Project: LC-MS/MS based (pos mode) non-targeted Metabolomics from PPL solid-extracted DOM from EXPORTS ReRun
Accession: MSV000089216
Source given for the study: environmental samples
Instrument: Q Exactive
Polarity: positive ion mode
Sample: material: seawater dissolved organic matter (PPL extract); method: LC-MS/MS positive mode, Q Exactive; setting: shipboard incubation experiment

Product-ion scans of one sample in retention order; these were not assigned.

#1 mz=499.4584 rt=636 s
(58.066,1.00)
(74.097,0.54)
(184.036,0.07)
(217.017,0.08)
(217.037,0.59)
(303.319,0.12)

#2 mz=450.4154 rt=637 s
(57.071,0.11)
(74.097,1.00)
(80.948,0.04)
(217.209,0.13)
(303.334,0.03)
(409.289,0.03)
(427.299,0.02)

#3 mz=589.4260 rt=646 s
(57.071,0.03)
(74.097,1.00)
(303.339,0.03)
(589.430,0.31)

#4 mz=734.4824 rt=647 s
(57.071,0.04)
(59.050,0.02)
(74.097,1.00)
(75.100,0.02)
(94.962,0.02)
(126.018,0.02)
(147.186,0.12)
(183.162,0.49)
(184.074,0.08)
(185.159,0.43)
(220.887,0.07)
(294.225,0.03)
(303.335,0.02)
(355.854,0.02)

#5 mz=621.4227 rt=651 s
(74.097,1.00)
(147.186,0.10)
(183.162,0.55)
(185.159,0.13)
(322.259,0.10)
(340.225,0.09)
(340.269,0.22)
(358.236,0.39)
(381.251,0.05)

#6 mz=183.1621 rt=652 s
(56.943,0.03)
(57.071,0.09)
(72.938,0.06)
(74.097,1.00)
(90.948,0.03)
(97.969,0.03)
(113.964,0.32)
(131.974,0.16)
(141.959,0.04)
(154.991,0.03)
(159.969,0.08)

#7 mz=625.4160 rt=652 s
(74.097,1.00)
(147.186,0.10)
(183.163,0.23)
(185.159,0.30)
(207.991,0.02)
(217.909,0.13)
(217.936,0.07)
(303.325,0.06)
(309.844,0.03)
(311.770,0.03)
(498.209,0.03)

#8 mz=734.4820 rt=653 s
(57.070,0.04)
(74.097,1.00)
(75.917,0.02)
(147.186,0.11)
(183.162,0.42)
(185.159,0.41)
(186.098,0.02)
(188.920,0.03)
(226.856,0.03)
(294.227,0.02)

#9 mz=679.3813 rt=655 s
(74.097,1.00)
(75.100,0.05)
(96.078,0.09)
(132.055,0.89)
(134.052,0.21)
(147.185,0.04)
(183.162,0.20)
(185.159,0.05)
(205.143,0.16)
(217.785,0.20)
(241.120,0.15)
(303.328,0.05)
(350.186,0.08)
(352.184,0.07)

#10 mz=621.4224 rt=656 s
(74.097,1.00)
(147.186,0.09)
(183.162,0.54)
(185.159,0.12)

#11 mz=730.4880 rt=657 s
(74.097,1.00)
(147.186,0.14)
(183.162,0.87)
(185.159,0.16)
(292.229,0.04)
(401.295,0.03)
(403.291,0.02)

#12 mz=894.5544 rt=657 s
(66.980,0.04)
(74.097,0.92)
(111.887,0.04)
(147.185,0.17)
(183.162,1.00)
(185.160,0.31)
(292.225,0.09)
(303.338,0.08)
(401.294,0.13)
(403.290,0.20)
(806.277,0.05)

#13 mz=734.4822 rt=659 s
(74.097,1.00)
(75.100,0.03)
(147.185,0.15)
(183.162,0.53)
(184.164,0.03)
(185.159,0.52)
(186.161,0.02)
(219.146,0.07)
(294.225,0.04)
(303.340,0.03)

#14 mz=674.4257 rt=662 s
(74.097,1.00)
(117.065,0.04)
(147.186,0.09)
(183.162,0.53)
(185.159,0.11)
(303.307,0.06)
(303.343,0.09)

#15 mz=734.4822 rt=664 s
(57.071,0.03)
(69.065,0.03)
(74.097,1.00)
(147.186,0.13)
(173.979,0.03)
(183.162,0.54)
(185.159,0.52)
(217.042,0.22)
(294.227,0.04)
(303.328,0.06)
(420.679,0.02)
(630.467,0.02)

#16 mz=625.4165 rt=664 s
(74.097,1.00)
(75.100,0.04)
(88.924,0.02)
(147.186,0.09)
(183.162,0.20)
(185.159,0.26)
(218.858,0.11)
(260.004,0.02)
(348.227,0.02)

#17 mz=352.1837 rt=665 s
(57.070,0.04)
(58.066,0.20)
(74.097,1.00)
(80.948,0.08)
(96.079,0.16)
(132.055,0.43)
(134.052,0.15)
(303.336,0.06)

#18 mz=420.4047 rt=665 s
(57.071,0.22)
(58.089,0.03)
(59.050,0.04)
(71.086,0.07)
(74.097,1.00)
(85.102,0.04)
(110.955,0.03)
(219.058,0.20)
(303.327,0.05)
(407.153,0.04)

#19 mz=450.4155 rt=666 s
(57.071,0.15)
(71.086,0.05)
(74.097,1.00)
(85.102,0.03)
(219.139,0.12)
(303.324,0.02)

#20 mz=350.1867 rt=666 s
(57.071,0.03)
(74.097,1.00)
(80.948,0.09)
(89.060,0.03)
(96.079,0.12)
(132.055,0.64)
(217.001,0.09)
(217.027,0.25)
(303.316,0.07)
(303.353,0.05)

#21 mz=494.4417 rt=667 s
(57.071,0.10)
(74.034,0.02)
(74.097,1.00)
(218.104,0.14)
(218.130,0.05)
(303.335,0.03)
(427.888,0.03)
(477.468,0.03)

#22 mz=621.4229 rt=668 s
(74.097,1.00)
(147.186,0.10)
(183.162,0.49)
(185.159,0.12)

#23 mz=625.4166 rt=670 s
(52.951,0.03)
(74.097,1.00)
(147.186,0.07)
(183.162,0.18)
(185.159,0.26)
(188.918,0.03)
(541.193,0.04)
(554.800,0.04)

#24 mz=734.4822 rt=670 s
(74.097,1.00)
(75.100,0.04)
(147.185,0.12)
(183.162,0.40)
(185.159,0.37)
(194.830,0.04)
(294.224,0.03)
(344.966,0.03)
(486.366,0.03)
(522.211,0.03)

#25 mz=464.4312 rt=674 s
(57.071,0.11)
(74.097,1.00)
(104.917,0.03)
(303.337,0.05)
(411.318,0.03)

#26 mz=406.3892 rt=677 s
(57.071,0.14)
(70.985,0.04)
(71.086,0.05)
(74.097,1.00)
(75.100,0.12)
(80.948,0.04)
(82.945,0.03)
(103.076,0.05)
(185.912,0.04)
(214.267,0.04)
(263.908,0.04)
(319.093,0.05)

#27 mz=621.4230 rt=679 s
(74.097,1.00)
(147.185,0.07)
(183.162,0.39)
(185.159,0.11)
(303.324,0.06)
(386.349,0.03)
(403.340,0.03)
(451.424,0.03)

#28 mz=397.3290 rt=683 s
(63.082,0.02)
(74.097,0.03)
(80.949,0.12)
(142.939,0.05)
(217.755,0.13)
(339.161,0.08)
(397.329,1.00)

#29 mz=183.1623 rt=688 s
(56.943,0.03)
(57.071,0.08)
(72.938,0.05)
(74.097,1.00)
(90.948,0.02)
(97.969,0.03)
(113.964,0.24)
(131.974,0.12)
(141.958,0.03)
(159.969,0.06)

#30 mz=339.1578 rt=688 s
(80.948,0.06)
(142.939,1.00)
(169.978,0.05)
(198.888,0.05)
(217.019,0.55)
(234.841,0.05)
(254.132,0.05)
(303.315,0.09)
(339.156,0.50)
